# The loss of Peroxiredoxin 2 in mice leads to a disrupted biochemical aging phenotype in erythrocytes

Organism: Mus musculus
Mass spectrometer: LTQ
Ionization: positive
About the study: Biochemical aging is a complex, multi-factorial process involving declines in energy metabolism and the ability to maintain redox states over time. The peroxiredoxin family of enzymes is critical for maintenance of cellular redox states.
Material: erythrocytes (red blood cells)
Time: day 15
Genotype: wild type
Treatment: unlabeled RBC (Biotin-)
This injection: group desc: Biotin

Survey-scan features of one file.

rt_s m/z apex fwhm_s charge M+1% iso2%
371 194.8 4.3e5 8 - - -
371 766.4 9.0e4 5 1 61 -
372 180.7 1.2e6 8 - - -
372 784.5 2.6e5 4 - - -
372 826.3 1.9e5 3 - - -
372 724.3 1.6e5 4 1 48 14
372 412.5 1.4e5 7 - - -
372 338.3 8.7e4 2 1 26 -
372 401.4 8.6e4 23 - - -
373 666.2 2.0e5 2 1 52 -
373 164.2 1.1e5 9 - - -
374 155.1 1.2e5 11 - - -
374 833.7 9.4e4 4 - - -
374 423.0 4.7e5 3 1 25 -
375 208.7 1.9e5 14 - - -
375 858.9 1.5e5 2 - - -
375 101.2 1.4e5 16 - - -
375 425.3 1.0e5 3 - - -
375 857.0 9.2e4 3 - - -
375 419.1 1.6e6 4 1 26 6
375 435.3 4.6e5 4 1 38 7
375 828.9 3.2e5 2 1 73 -
375 102.2 3.2e5 29 1 11 -
375 811.4 3.0e5 5 - - -
375 186.9 1.2e5 4 - - -
375 852.3 1.1e5 4 - - -
375 834.7 1.1e5 5 1 53 -
375 166.1 9.2e4 34 - - -
375 853.5 4.5e5 4 1 29 -
375 806.4 2.5e5 4 1 53 -
375 830.5 1.7e5 5 1 44 -
375 433.5 1.3e5 3 - - -
375 441.3 1.2e5 4 1 36 -
376 164.9 4.1e5 6 - - -
376 826.6 1.7e5 2 - - -
376 764.3 1.7e5 3 1 41 -
376 612.2 1.6e5 4 1 39 -
377 829.5 2.3e5 2 - - -
377 196.8 2.3e5 17 - - -
377 434.4 1.1e5 2 - - -
378 167.0 1.5e5 41 - - -
379 324.3 1.4e5 22 1 34 -
380 411.2 1.5e5 9 - - -
380 172.1 9.4e4 5 - - -
381 394.5 2.5e5 4 - - -
383 336.8 8.6e4 11 - - -
384 152.1 1.1e5 32 - - -
384 411.5 9.3e4 9 - - -
385 151.1 3.0e5 16 - - -
385 135.1 2.0e5 16 - - -
385 198.1 1.8e5 15 - - -
385 209.8 1.4e5 27 - - -
385 150.1 1.4e5 13 - - -
385 169.1 1.4e5 32 - - -
385 182.0 1.2e5 34 - - -
385 185.1 9.6e4 23 - - -
385 195.8 8.7e5 18 - - -
385 168.1 1.1e5 34 - - -
386 164.0 1.9e5 22 - - -
400 195.2 9.6e4 4 - - -
